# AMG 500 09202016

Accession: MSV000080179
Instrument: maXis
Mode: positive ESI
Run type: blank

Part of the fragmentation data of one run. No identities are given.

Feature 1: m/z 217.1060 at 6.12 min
{"mass": [198.6078, 217.1025], "h": [3.8, 100.0]}

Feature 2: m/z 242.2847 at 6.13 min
{"mass": [85.1036, 179.1513, 240.3011, 242.2858], "h": [21.5, 8.8, 6.5, 100.0]}

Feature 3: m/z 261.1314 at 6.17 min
{"mass": [109.0997, 198.1924, 259.1123, 261.1324], "h": [5.6, 8.0, 8.6, 100.0]}

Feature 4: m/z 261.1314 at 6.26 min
{"mass": [146.0963, 153.1068, 179.0889, 243.0988, 259.1216, 261.1329], "h": [10.6, 10.3, 7.3, 11.2, 8.5, 100.0]}

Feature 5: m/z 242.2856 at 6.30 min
{"mass": [83.0873, 85.1030, 99.1138, 242.2858], "h": [10.6, 8.3, 4.7, 100.0]}

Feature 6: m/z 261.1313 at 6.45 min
{"mass": [116.0531, 190.0988, 244.1316, 261.1305], "h": [9.8, 8.8, 10.4, 100.0]}

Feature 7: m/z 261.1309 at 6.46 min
{"mass": [87.0501, 88.0751, 94.0016, 217.1771, 259.1176, 261.1304], "h": [16.3, 8.9, 5.9, 7.1, 13.5, 100.0]}

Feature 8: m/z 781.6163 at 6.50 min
{"mass": [86.0962, 179.1672, 181.9888, 184.0719, 194.9311, 201.1287, 214.1026, 242.2699, 252.2676, 255.2279, 264.2701, 282.2826, 525.3820, 693.9726, 745.6213, 766.6633, 777.6666, 781.6168], "h": [2.1, 1.8, 1.8, 3.0, 2.0, 3.3, 3.3, 1.9, 2.3, 1.8, 6.4, 2.6, 1.8, 1.9, 1.8, 2.8, 4.3, 100.0]}

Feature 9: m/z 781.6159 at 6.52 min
{"mass": [131.0790, 184.0730, 205.1226, 242.2907, 264.2686, 274.1188, 283.2372, 283.2650, 284.2717, 285.1221, 285.2763, 306.2958, 382.2133, 525.3783, 767.1552, 777.6165, 778.5497, 781.6154], "h": [1.6, 2.5, 1.5, 1.8, 3.6, 1.7, 2.1, 6.4, 2.3, 1.7, 1.7, 1.6, 1.8, 3.0, 1.8, 1.8, 2.6, 100.0]}

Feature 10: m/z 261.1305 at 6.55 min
{"mass": [118.0430, 137.0434, 205.1361, 254.8977, 261.1320], "h": [11.9, 8.1, 8.8, 6.5, 100.0]}

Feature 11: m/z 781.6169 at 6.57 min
{"mass": [184.0731, 236.2450, 238.1388, 244.9281, 264.2665, 283.1870, 283.2610, 309.2777, 523.6375, 538.4879, 562.0040, 605.6049, 693.9048, 693.9852, 766.6935, 777.6682, 778.6694, 781.6174], "h": [3.7, 1.1, 1.3, 1.3, 1.2, 1.5, 1.7, 1.1, 1.7, 1.2, 1.5, 1.8, 1.2, 1.4, 1.2, 1.0, 1.1, 100.0]}

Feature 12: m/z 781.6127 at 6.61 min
{"mass": [117.0923, 135.0964, 145.0896, 184.0728, 186.0746, 242.2838, 247.1108, 273.1612, 275.1349, 283.2621, 284.2599, 311.1827, 311.2875, 329.2281, 548.5437, 770.9623, 778.0891, 781.6161], "h": [1.8, 1.6, 2.3, 3.4, 1.4, 2.3, 1.5, 1.6, 1.6, 7.4, 3.2, 1.4, 1.6, 2.1, 1.7, 1.4, 1.6, 100.0]}

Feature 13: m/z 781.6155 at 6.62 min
{"mass": [81.0689, 133.1003, 149.0284, 184.0784, 185.0773, 251.0579, 264.2713, 283.2691, 284.2372, 284.2661, 287.0167, 313.2704, 350.2737, 447.1702, 678.0116, 766.6673, 778.6537, 781.6162], "h": [2.3, 1.7, 2.0, 4.9, 2.1, 1.9, 1.6, 6.8, 2.4, 7.7, 1.8, 1.6, 1.6, 1.7, 1.7, 2.3, 2.2, 100.0]}

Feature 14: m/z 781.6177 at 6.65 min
{"mass": [91.0533, 101.0558, 137.0626, 184.0764, 185.0222, 236.2424, 264.2757, 283.2692, 284.2649, 481.0879, 527.8270, 640.4194, 681.5405, 693.9937, 719.6905, 766.6658, 779.5902, 781.6150], "h": [1.8, 1.8, 2.0, 6.4, 1.7, 3.0, 1.7, 4.7, 8.2, 1.7, 1.7, 2.2, 1.8, 3.4, 1.7, 1.9, 1.7, 100.0]}

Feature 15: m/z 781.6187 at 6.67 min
{"mass": [89.0599, 184.0710, 190.0841, 255.2373, 256.2328, 264.2640, 283.2642, 284.2664, 285.2690, 433.2733, 513.1457, 589.2536, 601.4072, 690.8535, 693.5120, 702.7109, 779.5583, 781.6167], "h": [1.3, 1.7, 1.4, 1.3, 1.8, 3.1, 3.0, 5.8, 1.9, 2.3, 1.6, 1.5, 1.3, 1.5, 1.7, 1.4, 2.0, 100.0]}

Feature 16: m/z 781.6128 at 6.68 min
{"mass": [83.0758, 163.0070, 184.0703, 223.0617, 236.2395, 242.2765, 256.2362, 265.2705, 309.2812, 404.2957, 428.3192, 605.5962, 673.1159, 675.4341, 766.6506, 777.6662, 779.6698, 781.6177], "h": [1.2, 1.7, 3.4, 1.2, 2.4, 1.5, 1.6, 1.6, 1.8, 1.4, 1.2, 1.4, 1.5, 1.2, 1.2, 1.4, 1.2, 100.0]}

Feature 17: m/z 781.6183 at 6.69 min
{"mass": [184.0743, 207.1330, 228.1375, 249.1412, 256.2400, 269.1375, 283.2660, 284.2677, 285.2719, 291.1956, 304.6889, 344.3808, 378.0308, 763.2889, 778.6668, 779.4934, 779.6758, 781.6176], "h": [1.1, 1.2, 1.3, 1.3, 1.2, 1.1, 5.1, 3.7, 2.0, 1.3, 1.4, 1.4, 1.2, 1.3, 1.2, 1.3, 1.2, 100.0]}

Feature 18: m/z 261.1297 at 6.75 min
{"mass": [220.1125, 241.1969, 261.1332], "h": [3.5, 8.6, 100.0]}

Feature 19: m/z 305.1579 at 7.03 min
{"mass": [107.0676, 229.1129, 231.8753, 303.1476, 305.1573], "h": [17.5, 5.2, 17.1, 39.8, 100.0]}

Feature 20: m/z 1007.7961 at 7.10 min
{"mass": [283.2644, 284.2678, 311.2946, 312.2994, 443.3718], "h": [100.0, 21.6, 93.2, 22.5, 3.8]}

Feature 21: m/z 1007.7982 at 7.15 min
{"mass": [283.2638, 284.2669, 311.2948, 312.2996, 415.3491], "h": [94.6, 18.2, 100.0, 20.1, 3.4]}

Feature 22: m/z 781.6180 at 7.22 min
{"mass": [86.0947, 184.0733, 283.2641, 284.2643, 285.2595, 313.2665, 313.3004, 427.8167, 445.2761, 466.3165, 499.2402, 563.5212, 777.6691, 778.6635, 779.5082, 779.6120, 779.6516, 781.6174], "h": [0.5, 2.3, 4.0, 1.5, 0.9, 0.5, 0.7, 0.7, 0.5, 0.6, 0.5, 0.6, 2.0, 1.0, 0.6, 0.7, 0.7, 100.0]}

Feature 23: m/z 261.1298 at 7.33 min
{"mass": [101.9961, 102.0708, 218.0912, 259.1124], "h": [71.9, 100.0, 96.9, 84.4]}

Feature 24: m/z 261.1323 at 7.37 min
{"mass": [129.0721, 169.9035, 243.2452, 259.1314, 261.1326], "h": [5.1, 2.7, 4.8, 8.5, 100.0]}

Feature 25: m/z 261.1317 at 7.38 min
{"mass": [107.0870, 226.8341, 231.8991, 259.1119, 261.1298], "h": [7.5, 4.5, 9.4, 10.9, 100.0]}

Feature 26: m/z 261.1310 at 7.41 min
{"mass": [86.0958, 122.0727, 205.0275, 215.1737, 244.1722, 259.1129], "h": [84.2, 47.4, 67.1, 30.3, 44.7, 100.0]}

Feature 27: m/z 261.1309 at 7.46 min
{"mass": [89.0597, 200.9103, 215.0957, 259.1137, 261.1332], "h": [7.3, 6.7, 7.1, 5.1, 100.0]}

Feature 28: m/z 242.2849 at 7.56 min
{"mass": [83.0874, 133.0680, 226.0765, 242.2861], "h": [6.6, 10.7, 4.7, 100.0]}

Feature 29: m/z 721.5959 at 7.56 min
{"mass": [145.0974, 175.1349, 184.0724, 189.0840, 273.1830, 282.2784, 306.2783, 308.2915, 309.2986, 310.3149, 492.2936, 577.5220, 578.5228, 579.5367, 702.6811, 718.6038, 719.6160, 721.5991], "h": [2.8, 2.8, 15.0, 2.5, 2.5, 4.4, 6.5, 6.7, 7.0, 3.8, 2.6, 36.3, 9.2, 4.6, 2.9, 2.5, 3.7, 100.0]}

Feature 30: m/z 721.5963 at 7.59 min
{"mass": [81.0711, 125.0014, 184.0730, 282.2796, 284.2656, 296.2933, 306.2774, 307.2866, 308.2887, 310.3136, 312.2929, 313.2726, 411.2400, 577.5186, 578.5222, 579.5218, 719.6176, 721.5950], "h": [3.3, 3.2, 14.9, 2.8, 3.3, 4.3, 5.7, 3.2, 8.7, 3.6, 3.1, 4.7, 2.5, 15.8, 6.5, 3.0, 3.6, 100.0]}

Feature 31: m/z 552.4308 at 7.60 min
{"mass": [81.0692, 93.0727, 109.1028, 115.0756, 119.0865, 121.1019, 128.0644, 131.0862, 135.0828, 143.0862, 155.0834, 171.1164, 183.1172, 201.1643, 333.2539, 459.3574, 472.3694, 552.4319], "h": [36.2, 32.9, 39.9, 36.6, 51.4, 37.5, 31.7, 39.9, 61.3, 32.9, 54.7, 37.9, 41.6, 35.8, 47.7, 53.5, 69.5, 100.0]}

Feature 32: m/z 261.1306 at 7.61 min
{"mass": [95.0840, 198.1933, 261.1315], "h": [10.6, 12.7, 100.0]}

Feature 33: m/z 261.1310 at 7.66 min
{"mass": [142.0577, 259.1047], "h": [100.0, 82.9]}

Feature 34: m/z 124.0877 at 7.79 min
{"mass": [83.0616, 124.0876], "h": [12.7, 100.0]}

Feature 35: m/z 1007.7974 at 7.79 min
{"mass": [283.2635, 284.2675, 311.2949, 312.2983], "h": [97.5, 15.2, 100.0, 17.6]}

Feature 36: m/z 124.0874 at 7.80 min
{"mass": [83.0595, 124.0864], "h": [16.4, 100.0]}

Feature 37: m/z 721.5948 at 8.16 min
{"mass": [117.0903, 137.1393, 173.1264, 175.1342, 184.0723, 204.1519, 206.1494, 233.0813, 282.3004, 296.2901, 308.2961, 309.3001, 415.2950, 484.3550, 577.5156, 578.5134, 607.3601, 721.5978], "h": [5.2, 4.2, 3.1, 5.2, 15.6, 2.7, 2.6, 2.7, 4.5, 7.6, 7.9, 4.8, 2.8, 2.8, 20.3, 7.3, 2.9, 100.0]}

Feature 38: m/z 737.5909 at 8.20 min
{"mass": [77.0615, 81.0714, 117.0907, 173.1550, 175.1337, 179.1787, 184.0735, 230.1948, 263.2361, 280.2646, 283.2650, 284.2766, 311.2957, 509.3814, 702.7140, 734.5729, 735.4591, 737.5899], "h": [1.1, 1.0, 1.8, 1.6, 1.1, 1.0, 2.9, 1.2, 1.1, 1.2, 3.5, 1.9, 1.3, 1.4, 1.0, 2.6, 2.1, 100.0]}

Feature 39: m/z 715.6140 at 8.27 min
{"mass": [117.0923, 175.1324, 184.0719, 255.2305, 283.2636, 284.2662, 311.2955, 577.5157], "h": [4.7, 4.3, 3.3, 16.5, 100.0, 19.0, 12.3, 3.2]}

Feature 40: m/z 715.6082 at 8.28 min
{"mass": [255.2345, 256.2363, 283.2203, 283.2635, 284.2670, 308.2958, 311.2951, 312.2952, 577.5241, 712.6950], "h": [11.9, 3.3, 3.1, 100.0, 23.7, 5.7, 24.2, 6.3, 4.4, 3.8]}

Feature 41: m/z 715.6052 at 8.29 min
{"mass": [81.0726, 184.0750, 255.2321, 283.2635, 284.2670, 285.2673, 311.2940, 312.3036, 577.5189], "h": [3.1, 4.2, 13.3, 100.0, 27.0, 3.8, 15.8, 3.1, 4.4]}

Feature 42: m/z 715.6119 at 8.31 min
{"mass": [87.0457, 117.0912, 175.1339, 255.2337, 256.2378, 283.2631, 284.2680, 285.2715, 311.2947], "h": [4.3, 6.6, 5.2, 10.8, 4.1, 100.0, 21.6, 3.3, 21.7]}

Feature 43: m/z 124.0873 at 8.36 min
{"mass": [114.8085, 124.0870], "h": [11.0, 100.0]}

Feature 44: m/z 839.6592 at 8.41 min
{"mass": [117.0944, 159.1427, 174.1475, 175.1345, 233.1723, 255.2352, 269.2520, 283.2640, 284.2701, 292.2176, 297.2757, 298.2840, 311.2953, 312.2967, 835.6699, 835.7274, 837.6837, 839.6588], "h": [2.2, 1.6, 2.2, 7.9, 3.8, 2.2, 2.8, 2.6, 5.7, 1.7, 4.2, 2.4, 2.8, 2.2, 2.8, 2.4, 1.7, 100.0]}

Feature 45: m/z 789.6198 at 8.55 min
{"mass": [108.0892, 117.0918, 119.0929, 146.1125, 161.1166, 173.1556, 175.1327, 184.0747, 282.2809, 283.2628, 309.2769, 310.2831, 311.2952, 312.2860, 507.3751, 750.3048, 786.6021, 789.6207], "h": [1.3, 2.0, 1.3, 1.2, 1.1, 1.2, 1.6, 11.8, 1.6, 1.1, 5.1, 4.7, 2.4, 1.2, 2.8, 1.4, 1.4, 100.0]}

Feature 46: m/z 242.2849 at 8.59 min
{"mass": [150.0759, 242.2818], "h": [5.0, 100.0]}

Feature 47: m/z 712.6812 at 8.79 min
{"mass": [83.0839, 85.1026, 264.2650, 280.2636, 282.2797, 283.2625, 283.2799, 292.2983, 310.3109, 676.6534, 676.6964, 690.6646, 692.6516, 694.6773, 695.6821, 696.6749, 710.6867, 712.6907], "h": [16.6, 13.1, 18.9, 13.1, 40.0, 16.2, 17.9, 35.5, 33.7, 17.9, 16.0, 14.4, 13.5, 100.0, 60.0, 14.0, 17.2, 93.7]}

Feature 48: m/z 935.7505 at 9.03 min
{"mass": [117.0913, 283.2639, 284.2686, 311.2954, 312.2983, 339.3260], "h": [3.3, 89.3, 19.9, 100.0, 24.6, 7.0]}

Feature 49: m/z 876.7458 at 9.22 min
{"mass": [117.0914, 283.2638, 284.2680, 311.2943, 312.2980, 462.2305, 478.2347, 533.2531, 534.2543, 578.2472, 592.2656, 593.2664, 594.2749, 595.2771, 872.5635, 873.5784, 874.6291, 876.7493], "h": [2.8, 75.4, 15.5, 76.3, 7.5, 3.4, 2.6, 2.6, 7.6, 2.9, 4.8, 4.0, 6.0, 3.3, 6.6, 12.3, 3.0, 100.0]}

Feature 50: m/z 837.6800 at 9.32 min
{"mass": [117.0893, 139.0772, 156.1039, 283.2654, 284.2670, 285.2719, 310.6844, 311.2957, 312.2993, 313.3018, 314.3050, 439.2657, 833.6884, 834.9774, 835.1604, 835.3860, 835.5691, 837.6807], "h": [2.2, 1.2, 1.1, 19.6, 26.8, 13.2, 1.3, 25.2, 25.1, 12.9, 2.6, 1.2, 1.1, 1.3, 1.1, 1.2, 1.6, 100.0]}

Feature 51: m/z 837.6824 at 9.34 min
{"mass": [117.0889, 141.1668, 249.1711, 282.2549, 283.2638, 284.2696, 285.2698, 311.2922, 312.2978, 313.2941, 329.2985, 400.3447, 443.4231, 598.4649, 723.4703, 831.3620, 834.7357, 837.6826], "h": [0.7, 1.0, 0.7, 0.9, 6.7, 8.3, 3.6, 11.9, 5.4, 4.0, 0.8, 0.7, 0.8, 0.9, 0.8, 0.7, 1.4, 100.0]}

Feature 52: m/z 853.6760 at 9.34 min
{"mass": [283.2634, 284.2690, 311.2950, 312.2994, 849.7224, 850.7294, 853.6763], "h": [2.2, 1.0, 2.6, 1.1, 1.7, 0.6, 100.0]}

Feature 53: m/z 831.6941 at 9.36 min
{"mass": [283.2635, 284.2688, 311.2950, 312.2976, 313.3045, 355.3217], "h": [85.4, 20.1, 100.0, 11.2, 3.5, 4.2]}

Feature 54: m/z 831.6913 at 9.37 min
{"mass": [283.2632, 284.2669, 311.2961, 312.2988], "h": [68.0, 16.5, 100.0, 23.2]}

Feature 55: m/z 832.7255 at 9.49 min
{"mass": [108.0897, 109.1038, 133.0873, 162.1306, 270.1659, 283.2638, 311.2953, 312.2976, 443.3800, 551.3899, 649.6620, 795.2264, 832.7183], "h": [7.5, 6.3, 4.5, 3.9, 4.3, 13.6, 98.6, 12.3, 3.9, 4.3, 3.7, 4.9, 100.0]}

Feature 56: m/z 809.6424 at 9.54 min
{"mass": [228.2117, 283.2568, 285.2110, 312.2915, 525.3756, 795.7215, 807.6082, 809.6398], "h": [0.5, 1.6, 0.5, 1.2, 0.6, 0.5, 0.6, 100.0]}

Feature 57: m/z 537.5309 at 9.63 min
{"mass": [123.1183, 281.2911, 282.2782, 283.2839, 299.3036, 300.3103, 537.5338], "h": [3.3, 24.8, 100.0, 15.4, 36.2, 5.5, 41.9]}

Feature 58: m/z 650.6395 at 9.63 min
{"mass": [95.0817, 236.2345, 248.2417, 252.2652, 264.2296, 264.2663, 265.2678, 282.2798, 368.3816, 614.6243, 615.6286, 632.6299, 633.6408, 634.6419, 647.4409, 648.5822], "h": [3.9, 8.1, 3.0, 11.0, 3.2, 100.0, 27.9, 20.3, 4.2, 10.2, 3.3, 29.8, 19.2, 4.0, 3.8, 4.1]}

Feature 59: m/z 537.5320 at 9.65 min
{"mass": [95.0781, 124.0842, 134.1059, 135.1231, 161.0955, 253.2657, 254.2471, 256.2675, 269.2288, 281.2932, 282.2761, 283.2783, 284.2920, 299.3051, 300.3039, 309.3355, 310.2966, 415.3546], "h": [3.8, 5.2, 4.2, 4.9, 3.9, 3.5, 8.0, 6.1, 3.8, 36.6, 100.0, 35.3, 8.3, 52.6, 6.9, 4.2, 3.2, 4.0]}

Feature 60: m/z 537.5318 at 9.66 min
{"mass": [83.0846, 109.1032, 116.0595, 118.0821, 166.0800, 187.1465, 252.2650, 256.2561, 281.2879, 282.2779, 283.2791, 284.2823, 298.2762, 299.3056, 300.3110, 311.2894, 520.5443, 537.5296], "h": [5.0, 3.6, 3.7, 3.6, 3.9, 5.4, 4.6, 6.3, 19.2, 100.0, 41.0, 3.6, 3.6, 74.6, 14.2, 6.2, 3.9, 89.4]}

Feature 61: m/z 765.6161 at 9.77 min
{"mass": [213.1304, 284.0246, 312.3028, 355.2282, 481.3690, 598.5830, 758.1830, 763.5107, 765.6172], "h": [1.4, 1.6, 2.5, 1.8, 2.2, 1.3, 0.7, 3.2, 100.0]}

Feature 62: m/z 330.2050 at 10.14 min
{"mass": [83.0618, 124.0882, 125.0941, 148.0892, 165.1144, 189.1200, 207.1266, 214.8757, 220.9607, 221.8848, 228.1116, 230.1423, 231.1286, 271.8231, 308.9077, 309.9044, 328.2321, 328.3279], "h": [27.8, 78.7, 15.6, 20.6, 77.0, 15.8, 100.0, 5.3, 7.9, 6.7, 9.4, 13.0, 5.5, 7.7, 6.5, 9.4, 7.0, 8.9]}

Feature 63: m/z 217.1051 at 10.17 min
{"mass": [117.0797, 160.0822, 162.0910, 192.8679, 213.9749, 217.1057], "h": [15.7, 8.3, 8.8, 11.3, 10.2, 100.0]}

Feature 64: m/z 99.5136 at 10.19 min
{"mass": [74.9402, 87.0072, 88.0061, 89.0007, 96.0097, 97.0114, 97.0970, 98.0097], "h": [5.9, 19.8, 65.5, 5.6, 8.3, 100.0, 11.2, 13.6]}

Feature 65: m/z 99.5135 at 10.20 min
{"mass": [87.0051, 88.0046, 88.0264, 88.9951, 92.9497, 97.0104, 98.0065], "h": [7.0, 28.6, 5.6, 3.3, 4.4, 100.0, 12.7]}

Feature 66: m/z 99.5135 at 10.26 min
{"mass": [77.9989, 87.0053, 88.0056, 88.0254, 96.0091, 97.0112, 98.0081], "h": [3.8, 100.0, 20.8, 3.9, 83.8, 90.0, 9.7]}

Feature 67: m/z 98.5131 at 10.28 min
{"mass": [77.0033, 78.0008, 79.0201, 86.0091, 87.0062, 87.1056, 90.9478, 95.0124, 96.0103, 97.0107], "h": [3.9, 5.8, 4.2, 11.9, 80.2, 4.0, 3.9, 9.7, 100.0, 19.7]}

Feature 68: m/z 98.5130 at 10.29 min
{"mass": [85.9294, 86.0066, 87.0055, 88.0048, 90.9508, 95.0126, 95.0326, 96.0104, 96.0459, 96.0674, 97.0107], "h": [5.7, 6.9, 100.0, 22.1, 4.5, 16.6, 3.3, 98.2, 3.1, 3.6, 27.5]}

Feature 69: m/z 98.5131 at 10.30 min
{"mass": [86.0081, 87.0045, 87.0590, 88.0068, 88.0248, 90.9492, 96.0105, 96.0547, 96.0929], "h": [12.4, 53.3, 10.0, 31.1, 13.8, 11.6, 100.0, 7.0, 7.0]}

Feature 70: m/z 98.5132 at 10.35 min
{"mass": [77.9984, 79.0210, 82.9999, 87.0044, 87.0320, 88.0250, 95.0134, 96.0107, 97.0072], "h": [9.8, 11.0, 8.7, 100.0, 6.9, 16.0, 15.0, 43.9, 7.5]}

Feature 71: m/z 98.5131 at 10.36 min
{"mass": [86.0092, 86.0904, 87.0062, 90.9450, 95.0152, 96.0089, 97.0118], "h": [9.3, 6.0, 100.0, 7.4, 7.4, 58.1, 12.1]}

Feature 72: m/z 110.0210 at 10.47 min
{"mass": [77.0029, 86.0066, 86.9849, 87.0050, 87.0432, 87.1131, 89.0152, 96.0119, 96.0716, 97.0070, 99.0153, 99.9501, 105.0156], "h": [15.4, 34.9, 10.4, 100.0, 15.7, 8.8, 9.4, 75.1, 13.2, 13.2, 9.7, 9.1, 17.6]}

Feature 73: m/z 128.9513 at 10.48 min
{"mass": [96.9594, 110.9653, 114.9747, 123.9690, 124.9662, 128.9524], "h": [5.5, 5.1, 53.9, 15.0, 8.9, 100.0]}

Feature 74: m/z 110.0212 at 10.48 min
{"mass": [86.0117, 87.0053, 90.9464, 95.0108, 96.0097, 105.0161], "h": [24.2, 56.5, 9.2, 13.5, 100.0, 14.6]}
